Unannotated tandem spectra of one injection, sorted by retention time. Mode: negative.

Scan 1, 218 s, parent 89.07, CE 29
88.73, 100 | 87.99, 24

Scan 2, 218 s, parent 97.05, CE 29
96.77, 100 | 52.67, 2

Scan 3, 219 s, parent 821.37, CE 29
698.27, 100 | 789.35, 11 | 803.42, 6 | 666.39, 4 | 517.23, 2

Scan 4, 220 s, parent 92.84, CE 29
92.80, 100 | 60.91, 1

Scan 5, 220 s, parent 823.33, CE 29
698.37, 100 | 699.33, 44 | 700.41, 5 | 803.39, 5 | 789.36, 4 | 804.44, 3 | 790.44, 2 | 666.42, 2 | 667.39, 1

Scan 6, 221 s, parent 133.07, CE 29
132.88, 100 | 114.88, 2 | 100.90, 1

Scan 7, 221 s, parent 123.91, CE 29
123.82, 100 | 61.77, 90 | 79.82, 56 | 79.18, 25 | 90.80, 12 | 59.78, 8 | 104.69, 5 | 92.66, 2 | 108.03, 1

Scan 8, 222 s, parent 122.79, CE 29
122.91, 100 | 77.85, 4 | 59.77, 4 | 104.88, 2 | 90.72, 2 | 104.05, 1

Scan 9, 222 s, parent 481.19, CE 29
449.27, 100 | 450.25, 14 | 172.88, 8 | 307.26, 5

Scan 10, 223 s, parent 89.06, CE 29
88.77, 100 | 87.94, 23

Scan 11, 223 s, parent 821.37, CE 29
698.33, 100 | 803.35, 31 | 699.39, 22 | 804.52, 10 | 771.49, 5 | 666.29, 5 | 789.44, 4 | 657.59, 2 | 667.29, 2 | 788.29, 1

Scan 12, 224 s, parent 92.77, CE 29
92.85, 100 | 87.89, 1

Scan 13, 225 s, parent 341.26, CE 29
253.15, 100 | 323.05, 47 | 287.15, 20 | 304.97, 11 | 171.04, 5 | 254.18, 4 | 239.12, 3 | 235.11, 3 | 324.25, 3 | 150.96, 3

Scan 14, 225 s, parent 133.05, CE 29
132.93, 100 | 114.77, 3

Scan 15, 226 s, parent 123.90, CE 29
123.75, 100 | 61.72, 88 | 79.68, 76 | 104.85, 8 | 90.90, 7 | 59.73, 6 | 78.50, 6 | 94.83, 3 | 104.02, 3 | 91.84, 2

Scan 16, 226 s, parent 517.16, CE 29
350.98, 100 | 337.20, 34 | 352.00, 12 | 215.10, 8 | 191.00, 4 | 307.99, 2 | 172.98, 2 | 178.97, 2 | 176.88, 1 | 353.04, 1

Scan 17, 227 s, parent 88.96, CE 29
88.80, 100 | 87.92, 23

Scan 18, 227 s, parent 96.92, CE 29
96.67, 100 | 52.69, 4

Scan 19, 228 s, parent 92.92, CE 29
92.84, 100 | 73.89, 1 | 73.02, 1

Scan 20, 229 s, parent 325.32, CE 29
307.21, 100 | 263.13, 62 | 279.21, 29 | 308.22, 19 | 289.29, 11 | 264.26, 10 | 280.11, 6 | 125.08, 2 | 281.16, 2 | 290.39, 1

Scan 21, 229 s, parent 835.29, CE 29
803.30, 100 | 771.48, 19 | 804.41, 3 | 712.52, 2 | 727.43, 1

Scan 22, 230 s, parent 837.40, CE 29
803.54, 100 | 804.38, 36 | 771.46, 14 | 805.46, 9 | 772.44, 8 | 773.55, 2 | 712.54, 2

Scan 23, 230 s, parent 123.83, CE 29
61.73, 100 | 123.80, 97 | 79.75, 77 | 79.13, 22 | 90.63, 13 | 59.71, 10 | 104.73, 5 | 80.92, 2 | 91.89, 2 | 96.89, 1

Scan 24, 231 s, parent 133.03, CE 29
132.86, 100 | 114.86, 2 | 100.91, 1

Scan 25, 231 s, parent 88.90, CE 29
88.68, 100 | 58.90, 1 | 75.90, 1

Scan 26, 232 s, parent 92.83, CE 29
92.76, 100 | 91.98, 27

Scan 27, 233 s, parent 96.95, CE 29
96.74, 100 | 52.77, 2

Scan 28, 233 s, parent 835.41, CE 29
803.40, 100 | 804.43, 34 | 771.38, 30 | 772.47, 14 | 712.40, 5 | 727.38, 5 | 728.41, 1 | 713.49, 1 | 759.40, 1

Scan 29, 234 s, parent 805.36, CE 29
773.46, 100 | 774.40, 36 | 729.44, 13 | 682.40, 6 | 730.44, 5 | 650.33, 4 | 593.39, 2 | 606.28, 2 | 651.29, 2 | 683.35, 2

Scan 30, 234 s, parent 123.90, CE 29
79.53, 100 | 61.66, 99 | 123.75, 91 | 90.88, 8 | 104.73, 4 | 80.89, 1

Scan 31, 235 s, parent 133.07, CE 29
133.02, 100 | 114.91, 3

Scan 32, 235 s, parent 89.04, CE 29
88.80, 100 | 87.95, 30

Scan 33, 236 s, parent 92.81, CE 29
92.69, 100 | 61.98, 1

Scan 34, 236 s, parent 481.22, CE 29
449.20, 100 | 450.27, 13 | 173.01, 10 | 307.01, 8 | 275.12, 8 | 231.13, 2 | 177.85, 2 | 176.81, 2 | 308.19, 2 | 276.23, 1

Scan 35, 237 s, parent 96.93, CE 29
96.67, 100 | 52.69, 3

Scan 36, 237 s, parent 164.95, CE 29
148.77, 100 | 146.85, 36 | 136.99, 35 | 164.90, 29 | 149.92, 12 | 135.95, 8 | 73.73, 8 | 120.93, 7 | 74.82, 6 | 132.91, 6

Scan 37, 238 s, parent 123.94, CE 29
123.89, 100 | 61.76, 85 | 79.81, 58 | 79.10, 24 | 90.66, 12 | 104.94, 7 | 96.81, 6 | 59.69, 5 | 108.09, 3

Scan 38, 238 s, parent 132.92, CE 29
132.94, 100 | 114.96, 2

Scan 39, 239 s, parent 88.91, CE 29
88.75, 100 | 74.89, 1 | 70.92, 1

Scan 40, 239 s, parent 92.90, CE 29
92.76, 100 | 72.95, 1

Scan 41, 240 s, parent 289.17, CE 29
245.16, 100 | 246.13, 15 | 289.07, 1

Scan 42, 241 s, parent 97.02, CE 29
96.72, 100 | 52.62, 3

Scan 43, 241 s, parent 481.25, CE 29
449.17, 100 | 450.26, 9 | 172.97, 2

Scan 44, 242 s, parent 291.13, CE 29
273.01, 100 | 229.09, 50 | 245.15, 27 | 274.17, 18 | 230.10, 10 | 227.16, 10 | 255.16, 7 | 246.17, 6 | 213.02, 4 | 247.34, 2

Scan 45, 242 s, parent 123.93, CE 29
123.85, 100 | 61.71, 65 | 79.71, 52 | 90.91, 17 | 78.65, 9 | 105.11, 3 | 96.94, 3 | 107.87, 2 | 69.04, 1 | 85.96, 1

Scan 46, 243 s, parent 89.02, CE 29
88.81, 100 | 87.87, 25

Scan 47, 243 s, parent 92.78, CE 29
92.85, 100 | 89.97, 1

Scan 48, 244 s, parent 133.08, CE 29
132.91, 100 | 114.67, 2

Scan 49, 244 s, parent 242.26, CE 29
225.08, 100 | 181.01, 65 | 226.06, 14 | 182.04, 8 | 224.25, 6 | 198.19, 1

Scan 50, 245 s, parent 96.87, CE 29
96.67, 100 | 52.69, 2

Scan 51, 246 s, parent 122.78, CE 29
122.92, 100 | 90.75, 3 | 59.70, 2 | 77.81, 2 | 58.81, 1 | 104.79, 1 | 103.89, 1 | 108.03, 1 | 78.89, 1 | 102.02, 1

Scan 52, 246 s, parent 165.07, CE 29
146.95, 100 | 136.91, 94 | 148.87, 57 | 164.91, 48 | 120.65, 36 | 132.99, 26 | 74.88, 21 | 135.93, 20 | 73.90, 18 | 92.82, 15

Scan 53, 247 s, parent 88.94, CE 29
88.83, 100 | 70.91, 1

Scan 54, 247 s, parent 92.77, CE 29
92.86, 100 | 91.17, 1

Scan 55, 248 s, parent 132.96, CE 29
132.90, 100 | 114.93, 2 | 100.89, 1

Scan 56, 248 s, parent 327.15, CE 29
171.04, 100 | 291.27, 23 | 229.12, 19 | 309.23, 18 | 201.04, 16 | 239.12, 10 | 172.06, 10 | 211.14, 7 | 290.13, 5 | 199.98, 5

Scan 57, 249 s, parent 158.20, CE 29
158.05, 100 | 156.98, 4

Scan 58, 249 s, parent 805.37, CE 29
773.41, 100 | 774.40, 26 | 682.32, 4 | 772.42, 1 | 683.27, 1

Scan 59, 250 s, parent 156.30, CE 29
156.03, 100 | 110.92, 1

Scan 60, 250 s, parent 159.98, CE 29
159.11, 100 | 160.04, 12

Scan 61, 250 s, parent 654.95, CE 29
327.26, 100

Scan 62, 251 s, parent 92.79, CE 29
92.75, 100 | 72.92, 1 | 73.91, 1

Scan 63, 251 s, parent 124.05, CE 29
123.77, 100 | 61.77, 46 | 79.89, 28 | 79.23, 18 | 90.81, 7 | 59.86, 6 | 104.69, 5 | 96.88, 5 | 94.92, 2 | 75.97, 1

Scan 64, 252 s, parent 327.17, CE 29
229.07, 100 | 291.19, 68 | 211.08, 48 | 170.97, 41 | 309.17, 30 | 209.06, 17 | 220.96, 16 | 239.07, 15 | 292.38, 15 | 230.23, 11

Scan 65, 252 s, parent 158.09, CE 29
158.01, 100 | 157.09, 15

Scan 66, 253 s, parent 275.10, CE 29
108.89, 100 | 231.18, 74 | 229.16, 63 | 257.26, 57 | 230.06, 35 | 256.03, 33 | 258.24, 22 | 153.05, 21 | 275.31, 17 | 244.96, 16

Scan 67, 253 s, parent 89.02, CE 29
88.81, 100 | 71.05, 1 | 59.03, 1

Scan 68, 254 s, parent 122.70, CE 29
122.73, 100 | 77.56, 3 | 90.83, 2 | 104.99, 2 | 58.65, 1 | 96.82, 1 | 101.92, 1

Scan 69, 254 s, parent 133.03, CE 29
132.86, 100 | 114.95, 3

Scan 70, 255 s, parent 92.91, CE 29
92.74, 100 | 91.84, 14

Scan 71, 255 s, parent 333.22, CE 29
315.12, 100 | 271.17, 64 | 287.11, 53 | 316.15, 27 | 219.17, 26 | 201.23, 25 | 246.12, 25 | 289.09, 23 | 269.13, 19 | 272.12, 15

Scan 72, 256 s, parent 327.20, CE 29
170.94, 100 | 309.11, 94 | 291.16, 44 | 201.02, 43 | 229.15, 22 | 213.05, 16 | 210.97, 12 | 310.18, 12 | 273.13, 8 | 172.04, 7

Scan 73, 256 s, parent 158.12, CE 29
158.06, 100 | 157.03, 12

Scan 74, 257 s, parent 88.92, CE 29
88.77, 100 | 74.88, 1

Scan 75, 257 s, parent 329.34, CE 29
311.22, 100 | 183.01, 44 | 312.22, 20 | 293.13, 11 | 195.07, 10 | 183.94, 5 | 213.20, 4 | 144.91, 3 | 294.22, 3 | 309.06, 3

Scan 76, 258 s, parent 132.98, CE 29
132.88, 100 | 114.84, 1

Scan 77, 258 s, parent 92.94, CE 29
92.79, 100 | 91.87, 12

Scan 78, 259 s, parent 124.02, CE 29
123.76, 100 | 61.61, 62 | 79.62, 41 | 104.86, 13 | 59.84, 7 | 90.98, 4 | 94.74, 4 | 96.93, 2

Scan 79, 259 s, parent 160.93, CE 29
116.70, 100 | 132.91, 42 | 130.93, 33 | 160.92, 31 | 72.72, 15 | 100.85, 14 | 88.86, 13 | 96.66, 12 | 112.96, 11 | 130.05, 11

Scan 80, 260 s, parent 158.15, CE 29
158.07, 100 | 157.08, 17

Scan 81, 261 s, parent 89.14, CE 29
88.76, 100 | 87.82, 29

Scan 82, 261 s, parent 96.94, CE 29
96.72, 100 | 52.76, 3

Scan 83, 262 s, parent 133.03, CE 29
132.90, 100 | 115.00, 2

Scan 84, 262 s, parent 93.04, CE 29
92.75, 100 | 91.89, 11

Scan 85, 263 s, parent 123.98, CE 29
123.83, 100 | 61.76, 69 | 79.67, 55 | 90.83, 12 | 104.68, 9 | 59.83, 8 | 96.71, 4 | 92.84, 3 | 105.99, 3 | 91.82, 3

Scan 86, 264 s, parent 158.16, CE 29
158.15, 100 | 157.22, 27

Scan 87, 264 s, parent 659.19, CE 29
329.27, 100 | 229.11, 1

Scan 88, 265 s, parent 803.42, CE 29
771.53, 100 | 772.47, 14 | 727.41, 2

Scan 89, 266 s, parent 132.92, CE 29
132.91, 100 | 114.95, 1

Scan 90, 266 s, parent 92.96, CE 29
92.73, 100 | 60.89, 1

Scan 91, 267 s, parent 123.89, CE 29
123.85, 100 | 61.60, 62 | 79.73, 61 | 59.80, 15 | 90.85, 14 | 104.81, 11 | 79.03, 10 | 94.69, 4 | 108.97, 1 | 107.92, 1

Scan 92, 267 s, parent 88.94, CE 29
88.73, 100 | 70.95, 1

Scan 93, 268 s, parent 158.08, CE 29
158.06, 100 | 128.94, 1

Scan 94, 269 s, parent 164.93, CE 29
146.86, 100 | 136.96, 44 | 148.91, 42 | 164.85, 23 | 120.76, 16 | 136.19, 15 | 132.97, 13 | 74.80, 12 | 73.88, 11 | 100.87, 10

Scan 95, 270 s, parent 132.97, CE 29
132.96, 100 | 114.91, 1

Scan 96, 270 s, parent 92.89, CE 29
92.80, 100 | 71.92, 1

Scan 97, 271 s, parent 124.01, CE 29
123.91, 100 | 79.59, 86 | 61.73, 76 | 104.96, 17 | 90.77, 11 | 59.87, 7 | 96.80, 3 | 106.09, 3 | 80.98, 3 | 95.93, 2

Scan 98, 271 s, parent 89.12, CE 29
88.73, 100 | 87.81, 36

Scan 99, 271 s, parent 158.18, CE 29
158.07, 100 | 157.02, 22

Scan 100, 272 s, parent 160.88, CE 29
116.80, 100 | 130.87, 54 | 132.90, 44 | 100.88, 40 | 112.87, 34 | 88.83, 27 | 72.75, 26 | 160.98, 25 | 142.92, 25 | 96.92, 20

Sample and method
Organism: Nicotiana tabacum
Material: leaf
Strain: White Burley
Method: LC-MS negative ion mode, Thermo LTQ
Project: M-CMV infected Nicotiana tabacum
